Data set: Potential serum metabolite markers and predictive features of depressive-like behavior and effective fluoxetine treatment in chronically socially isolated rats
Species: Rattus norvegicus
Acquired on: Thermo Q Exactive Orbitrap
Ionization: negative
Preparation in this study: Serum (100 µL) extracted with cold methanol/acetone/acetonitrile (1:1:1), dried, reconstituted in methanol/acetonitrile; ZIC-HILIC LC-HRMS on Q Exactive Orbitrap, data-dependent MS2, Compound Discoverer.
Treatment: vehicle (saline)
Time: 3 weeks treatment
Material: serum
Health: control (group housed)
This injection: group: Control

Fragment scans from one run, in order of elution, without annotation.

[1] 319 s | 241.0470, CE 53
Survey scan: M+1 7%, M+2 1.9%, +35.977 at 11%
110.026|100, 82.030|62, 66.035|49, 87.880|48, 82.086|43, 72.009|41, 103.925|40, 123.948|39

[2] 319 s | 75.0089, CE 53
75.009|100, 62.214|30, 55.356|26, 65.028|25, 55.053|24

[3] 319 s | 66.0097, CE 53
66.010|100, 51.428|4, 52.077|3

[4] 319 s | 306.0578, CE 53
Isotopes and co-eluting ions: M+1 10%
61.988|100, 91.975|22, 181.054|16, 52.029|12

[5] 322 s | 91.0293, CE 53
91.030|100, 87.023|45, 70.753|41

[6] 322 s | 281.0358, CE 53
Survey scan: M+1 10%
110.026|100, 201.095|88, 104.871|88, 119.956|84

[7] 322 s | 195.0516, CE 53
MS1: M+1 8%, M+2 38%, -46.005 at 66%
130.874|100, 123.891|98, 51.980|81, 70.039|73

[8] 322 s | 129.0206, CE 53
68.677|100, 62.789|91, 58.851|81, 68.765|81

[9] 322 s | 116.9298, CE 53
99.927|100, 116.930|40, 91.974|30, 73.030|24, 88.927|16, 56.986|13

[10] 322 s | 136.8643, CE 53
136.864|100, 93.035|33, 85.133|24, 92.386|23, 108.253|20

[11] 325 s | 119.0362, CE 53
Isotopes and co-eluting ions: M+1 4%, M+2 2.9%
119.036|100, 72.993|34, 75.009|23, 55.019|7

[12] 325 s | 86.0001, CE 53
86.000|100, 59.749|22, 62.688|21, 51.306|20

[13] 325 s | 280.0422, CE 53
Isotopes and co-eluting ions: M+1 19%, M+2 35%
104.229|100, 183.253|85, 63.588|77, 69.000|70, 56.913|66, 53.547|58

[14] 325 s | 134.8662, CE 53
134.867|100, 99.927|24, 63.146|11, 58.229|10, 99.239|10, 93.763|10, 113.440|9, 80.297|9,
116.249|9, 73.469|9

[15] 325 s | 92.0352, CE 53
92.035|100, 54.064|23

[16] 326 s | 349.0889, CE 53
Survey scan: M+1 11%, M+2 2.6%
90.922|100, 81.006|97, 115.037|85, 63.340|79, 57.758|71

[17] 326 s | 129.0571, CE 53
85.030|100, 93.952|96, 73.320|91, 96.184|90, 129.058|76, 66.733|75, 73.575|72, 59.269|71

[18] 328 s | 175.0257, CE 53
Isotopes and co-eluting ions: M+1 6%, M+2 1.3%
87.009|100, 69.035|18, 85.477|7, 84.450|7, 112.087|6, 63.401|6, 65.788|5

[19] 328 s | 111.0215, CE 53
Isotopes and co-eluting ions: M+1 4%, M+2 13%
111.021|100, 91.977|29, 62.996|20, 55.060|17

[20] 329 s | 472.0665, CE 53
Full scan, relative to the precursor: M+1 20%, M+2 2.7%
148.042|100, 227.999|65, 349.789|51, 281.928|43, 84.950|37

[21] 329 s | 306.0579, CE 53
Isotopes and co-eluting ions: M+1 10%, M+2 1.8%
61.988|100, 303.101|27, 76.794|27, 67.071|25, 59.263|24, 52.332|22

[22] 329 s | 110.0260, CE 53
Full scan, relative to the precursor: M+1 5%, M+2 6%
110.026|100, 82.030|53, 101.089|35, 89.089|33

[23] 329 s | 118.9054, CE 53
72.993|100, 75.009|67, 55.019|34

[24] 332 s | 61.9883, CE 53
61.988|100

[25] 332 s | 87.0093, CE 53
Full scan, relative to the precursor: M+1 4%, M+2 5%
87.009|100, 85.221|29, 76.682|29

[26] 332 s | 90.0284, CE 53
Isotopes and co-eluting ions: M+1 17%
90.028|100, 63.543|6, 86.945|6, 52.236|6, 74.123|6, 61.539|6, 68.921|5, 78.130|5,
70.711|5

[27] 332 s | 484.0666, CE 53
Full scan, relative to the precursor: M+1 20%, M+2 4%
160.042|100, 159.034|33, 239.997|21, 91.974|17, 167.980|16, 414.211|14

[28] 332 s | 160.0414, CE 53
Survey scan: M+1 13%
160.042|100, 131.039|13, 68.299|6

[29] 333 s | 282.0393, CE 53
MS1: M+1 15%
196.933|100, 126.141|99, 156.938|98, 81.012|94, 131.025|85, 63.075|77

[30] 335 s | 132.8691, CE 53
132.869|100, 94.937|11, 110.798|10, 63.435|9, 112.210|8, 61.802|8
